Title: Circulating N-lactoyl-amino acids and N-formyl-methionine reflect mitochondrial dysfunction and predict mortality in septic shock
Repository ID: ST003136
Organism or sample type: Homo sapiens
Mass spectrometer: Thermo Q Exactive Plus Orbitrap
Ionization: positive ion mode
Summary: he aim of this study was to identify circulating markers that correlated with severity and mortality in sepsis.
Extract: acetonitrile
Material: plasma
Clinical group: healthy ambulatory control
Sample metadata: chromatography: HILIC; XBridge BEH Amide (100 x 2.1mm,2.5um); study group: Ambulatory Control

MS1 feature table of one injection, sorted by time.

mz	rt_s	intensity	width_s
505.151	495	3.5e4	24
367.031	495	3.4e4	18
179.128	496	3.7e5	10
492.114	496	9.8e4	25
116.075	496	7.9e4	29
199.180	496	6.0e4	122
247.043	496	3.7e4	22
521.114	496	3.1e4	12
134.100	498	5.3e5	20
255.145	498	1.3e5	8
144.102	498	1.2e5	19
133.102	498	7.1e4	30
129.074	498	6.0e4	15
218.150	498	4.6e4	11
463.161	498	4.3e4	22
147.092	498	3.6e4	7
88.076	499	6.6e5	17
75.055	499	4.0e5	190
209.128	499	7.3e4	10
133.092	499	6.8e4	26
297.041	499	6.3e4	25
133.101	499	6.1e4	29
153.066	499	4.0e4	424
133.104	499	3.3e4	29
145.097	499	3.3e4	62
276.054	499	3.3e4	20
273.080	500	1.3e5	25
231.069	500	9.3e4	26
171.053	500	7.4e4	24
154.061	500	4.7e4	109
558.060	500	4.0e4	19
387.030	500	3.0e4	24
128.953	501	6.1e5	9
133.093	501	6.4e4	28
122.096	501	3.5e4	282
134.100	504	4.7e5	26
114.066	505	2.0e5	91
185.128	505	6.5e4	13
369.249	505	5.0e4	10
309.165	505	3.9e4	48
128.953	506	7.8e5	5
164.921	506	4.5e4	166
128.953	512	8.5e5	6
186.912	512	7.8e4	180
144.927	518	2.6e5	203
175.113	518	1.3e5	14
116.067	518	4.1e4	21
234.918	519	3.6e4	186
128.954	521	8.5e5	12
164.930	521	3.6e5	244
168.946	521	5.6e4	193
110.071	522	2.8e5	170
136.062	522	1.2e5	299
298.187	527	1.6e5	14
375.008	527	3.3e4	62
383.965	538	9.9e4	66
368.994	538	8.3e4	61
132.077	538	6.2e4	18
509.932	538	5.5e4	77
84.044	539	3.8e5	223
324.001	539	7.2e4	76
471.976	539	5.7e4	79
487.950	540	1.1e5	74
734.975	540	4.4e4	45
128.954	545	6.7e5	10
177.087	545	3.1e5	263
405.947	545	9.4e4	66
159.149	545	8.5e4	27
712.993	545	4.4e4	48
390.976	549	5.3e4	64
367.991	551	7.0e5	74
465.968	551	1.3e5	77
302.020	551	1.1e5	66
445.968	551	3.8e4	64
344.014	552	1.5e5	64
365.996	552	5.4e4	62
363.036	552	4.1e4	65
389.973	555	3.6e5	77
331.054	555	1.6e5	93
443.986	555	8.8e4	64
257.074	555	5.5e4	151
467.950	555	3.0e4	61
132.077	562	5.2e4	13
315.065	565	3.7e4	90
132.077	570	5.2e4	9
346.019	570	3.7e4	79
119.082	570	3.7e4	323
318.059	570	3.5e4	183
160.901	571	3.6e4	204
103.123	571	3.2e4	50
130.159	577	5.1e4	276
132.077	579	4.3e4	26
128.953	590	7.8e5	64
339.038	590	1.1e5	201
361.020	590	5.7e4	185
147.113	598	7.3e5	18
142.948	611	6.4e5	117
114.066	611	1.6e5	28
124.938	611	3.3e4	265
169.058	612	4.1e4	192
